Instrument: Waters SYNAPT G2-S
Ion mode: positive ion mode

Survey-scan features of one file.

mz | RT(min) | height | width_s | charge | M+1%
660.8947 | 8.14 | 1.6e3 | 29 | - | -
767.9266 | 8.14 | 1.6e3 | 17 | - | -
527.8732 | 8.14 | 1.5e3 | 33 | - | -
789.9157 | 8.14 | 1.4e3 | 21 | - | -
308.0465 | 8.14 | 1.4e3 | 17 | - | -
497.9230 | 8.14 | 1.4e3 | 33 | - | -
839.8364 | 8.14 | 1.2e3 | 17 | - | -
626.9487 | 8.14 | 9.0e2 | 29 | - | -
529.8729 | 8.14 | 8.7e2 | 17 | - | -
245.0745 | 8.22 | 9.0e3 | 17 | - | -
348.9301 | 8.22 | 8.5e3 | 29 | - | -
185.9599 | 8.22 | 7.5e3 | 46 | - | -
345.0421 | 8.22 | 7.1e3 | 17 | - | -
281.0491 | 8.22 | 6.6e3 | 22 | - | -
495.9261 | 8.22 | 5.4e3 | 34 | - | -
636.9046 | 8.22 | 4.5e3 | 22 | - | -
332.9565 | 8.22 | 4.4e3 | 33 | - | -
310.9665 | 8.22 | 4.2e3 | 50 | - | -
473.9339 | 8.22 | 4.1e3 | 37 | - | -
489.9086 | 8.22 | 3.8e3 | 37 | - | -
361.1392 | 8.22 | 3.7e3 | 17 | - | -
137.0602 | 8.22 | 3.6e3 | 17 | - | -
169.9861 | 8.22 | 3.0e3 | 55 | - | -
783.9007 | 8.22 | 3.0e3 | 26 | - | -
206.0813 | 8.22 | 2.9e3 | 17 | - | -
479.9519 | 8.22 | 2.4e3 | 21 | - | -
598.9474 | 8.22 | 1.8e3 | 22 | - | -
641.2924 | 8.22 | 1.7e3 | 22 | - | -
186.1120 | 8.22 | 1.5e3 | 17 | - | -
395.1673 | 8.22 | 1.4e3 | 33 | - | -
470.0539 | 8.22 | 1.3e3 | 12 | - | -
723.9644 | 8.22 | 1.1e3 | 38 | - | -
187.9575 | 8.22 | 1.1e3 | 37 | - | -
309.0451 | 8.22 | 9.6e2 | 21 | - | -
654.8767 | 8.22 | 8.3e2 | 21 | - | -
188.1286 | 8.28 | 9.3e3 | 21 | - | -
435.9798 | 8.28 | 4.4e3 | 24 | - | -
134.1181 | 8.28 | 4.2e3 | 33 | - | -
451.9532 | 8.28 | 4.1e3 | 29 | - | -
848.9798 | 8.28 | 3.3e3 | 24 | - | -
